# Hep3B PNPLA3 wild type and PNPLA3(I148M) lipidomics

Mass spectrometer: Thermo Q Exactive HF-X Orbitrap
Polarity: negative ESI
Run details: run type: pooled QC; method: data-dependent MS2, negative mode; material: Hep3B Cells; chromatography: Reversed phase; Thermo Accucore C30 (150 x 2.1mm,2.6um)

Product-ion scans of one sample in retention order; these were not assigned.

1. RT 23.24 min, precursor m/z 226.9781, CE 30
strong (>30%): 112.9845
medium (5-30%): 68.9946

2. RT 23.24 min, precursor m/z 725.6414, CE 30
strong (>30%): 609.8622 606.7565 576.1525 567.2964 486.7594 334.9902 302.8409 302.8193 214.2477 148.0736

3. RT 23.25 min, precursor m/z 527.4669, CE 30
strong (>30%): 527.4669 210.8485 93.0167
medium (5-30%): 518.2126 406.3420 314.1177 299.0593 280.3109 210.8238 184.9626 121.0450 100.9312

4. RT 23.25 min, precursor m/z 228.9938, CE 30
strong (>30%): 112.9845
medium (5-30%): 196.9152 182.9881 133.1540 121.1493 68.9946

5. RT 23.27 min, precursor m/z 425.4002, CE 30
strong (>30%): 425.4021 379.1045 367.8056 192.7870 152.9303 104.0169 98.8744

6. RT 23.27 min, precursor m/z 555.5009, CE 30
strong (>30%): 555.4976 93.0165
medium (5-30%): 502.4265 396.9699 334.1321 302.8250 234.7738 77.8945 76.0410 58.9219

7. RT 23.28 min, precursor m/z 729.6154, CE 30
strong (>30%): 302.8302 294.1039 280.0092 208.7885
medium (5-30%): 354.8729 175.1016 134.1359 81.0318 61.9235 54.9555

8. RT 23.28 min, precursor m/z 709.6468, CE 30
strong (>30%): 302.8242 264.0603 99.8655 89.0502

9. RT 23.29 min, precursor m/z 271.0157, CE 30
strong (>30%): 112.9845
medium (5-30%): 163.1431 159.9591 103.0540 94.9781 68.9946 60.0857
weak (<5%): 148.9607 103.1273 99.0755

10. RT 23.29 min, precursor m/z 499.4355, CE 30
strong (>30%): 499.4355 479.4267 302.8309 211.0085 210.9860 93.0165
medium (5-30%): 458.0538 356.3857 200.8077 193.0748 121.9868 98.8867

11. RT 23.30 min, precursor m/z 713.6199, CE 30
strong (>30%): 425.8037 407.3446 324.8000 321.8395 302.8314 206.8195 197.9511 143.8892 72.0714 61.9484 58.9543 57.0825

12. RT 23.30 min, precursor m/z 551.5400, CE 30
strong (>30%): 551.5442 447.0969 307.9925 302.8329 275.7350 220.0084 199.0096 191.0706 94.0093 59.0127 52.9082

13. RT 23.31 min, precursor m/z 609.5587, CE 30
strong (>30%): 547.2206 455.7459 328.7157 293.7274 240.1535 200.1284 157.8097

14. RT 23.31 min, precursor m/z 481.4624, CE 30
strong (>30%): 481.4620 302.8254 211.1038 211.0865 59.0127
medium (5-30%): 181.9659 119.1317 99.9300 79.0163 72.9897

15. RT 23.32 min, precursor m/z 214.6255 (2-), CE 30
strong (>30%): 302.8319 246.4881 222.8432 219.0943 207.5061 205.9115 202.3455 192.6181 126.5457 124.7568 123.0986 111.9679 103.7157 71.7899 66.7992 65.0801 59.1995 57.9849 54.6048

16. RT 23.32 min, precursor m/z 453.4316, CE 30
strong (>30%): 453.4306 302.8370 211.2644 158.9824 143.0376 125.9390 123.1418 115.8655 91.0412 62.0585 59.0126

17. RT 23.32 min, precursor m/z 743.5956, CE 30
strong (>30%): 736.7438 627.0592 588.0402 579.9038 372.2374 312.3366 302.8314 190.1251 141.9654 136.9306 77.0048

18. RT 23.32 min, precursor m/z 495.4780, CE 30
strong (>30%): 495.4800 399.4077 302.8321 211.0226 211.0026 210.9204 197.9784 152.8576 72.1018 51.0687

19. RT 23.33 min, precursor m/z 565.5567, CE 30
strong (>30%): 565.5561 520.4398 497.5364 426.8227 140.1257 126.9978 86.0957

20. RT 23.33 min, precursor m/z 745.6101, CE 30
strong (>30%): 373.8402 302.8332 213.0742 213.0604 213.0497 56.9512 52.9652
medium (5-30%): 235.1523

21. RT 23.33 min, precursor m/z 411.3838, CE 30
strong (>30%): 411.3840 382.9817 319.9286 302.8225 263.1651 222.0486 126.0596 98.0755 61.9870

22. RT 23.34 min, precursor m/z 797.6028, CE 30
strong (>30%): 533.0331 526.1642 500.3372 302.8255 164.8595 112.9845 112.8903 98.0788 68.9946

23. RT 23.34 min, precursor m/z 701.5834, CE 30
strong (>30%): 643.6170 359.9475 302.8341 150.0036 129.0643 105.0126 88.9227 74.0429

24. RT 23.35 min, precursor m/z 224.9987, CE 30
strong (>30%): 224.9982 164.8946 148.9001 111.0052 68.9947
medium (5-30%): 174.0634 169.9315 163.0412 65.9826 51.0650

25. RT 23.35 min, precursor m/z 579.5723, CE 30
strong (>30%): 579.5731 545.4727 302.8327 118.0957 67.0972 62.0293
medium (5-30%): 180.8205

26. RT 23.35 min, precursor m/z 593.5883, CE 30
strong (>30%): 593.5880 468.8680 424.4790 302.8369 175.0960 104.0475 93.8961

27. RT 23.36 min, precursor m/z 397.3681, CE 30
strong (>30%): 397.3685 378.1052 214.9401 119.9855 117.0771 114.1491 74.0112 72.9470 59.0128
medium (5-30%): 118.0660

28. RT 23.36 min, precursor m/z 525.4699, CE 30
strong (>30%): 514.9608 302.8300 210.8594 120.9017 91.0211 76.0314 75.9240 54.9693

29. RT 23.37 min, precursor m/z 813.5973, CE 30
strong (>30%): 718.0671 449.5027 332.7938 302.8353 209.2519 175.0433 167.7890 163.9747 112.9845
medium (5-30%): 294.3521 100.1126 64.9837

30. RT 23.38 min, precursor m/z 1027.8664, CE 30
strong (>30%): 701.4720 302.8327
medium (5-30%): 829.4169 701.5318 454.7402 239.7906 212.1752 194.0350 155.8320 87.8997

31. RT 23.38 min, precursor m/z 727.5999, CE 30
strong (>30%): 560.6215 534.6689 490.9332 487.3310 302.8306 291.0592

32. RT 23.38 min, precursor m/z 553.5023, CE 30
strong (>30%): 440.2941 409.0150 347.0152 302.8273 220.9129 150.9899 103.1115 81.9288

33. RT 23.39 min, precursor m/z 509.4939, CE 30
strong (>30%): 479.4869 446.7188 302.8273 210.9480 210.9263 146.9940 81.0517 76.9152 62.0334 59.0127

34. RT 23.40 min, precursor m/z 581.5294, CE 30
strong (>30%): 485.5020 416.1150 238.1146 215.0233 215.0123 210.1578 188.0765 183.1329 164.7929 137.1570 115.0473 102.8716

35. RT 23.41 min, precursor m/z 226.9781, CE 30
strong (>30%): 112.9845
medium (5-30%): 68.9946

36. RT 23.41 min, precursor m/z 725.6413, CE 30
strong (>30%): 539.5373 452.4164 406.7776 351.7961 302.8287 205.0723 143.0470 112.8482 94.1027

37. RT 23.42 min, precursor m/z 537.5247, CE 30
strong (>30%): 448.3481 438.7790 417.1090 319.9540 288.0716 205.0486 129.0222 116.9706 94.0761 61.9526 59.0128

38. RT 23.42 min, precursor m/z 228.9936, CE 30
strong (>30%): 196.9152 182.9880 112.9845
medium (5-30%): 195.1790 68.9947 68.9333

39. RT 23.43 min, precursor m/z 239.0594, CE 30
strong (>30%): 223.0279 195.1385
medium (5-30%): 214.1827 206.9420 164.8943 146.8654 123.0971 102.9557 59.9927

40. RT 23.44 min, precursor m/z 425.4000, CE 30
strong (>30%): 425.3997 306.7461 292.1846 196.0131 70.0427 59.0126
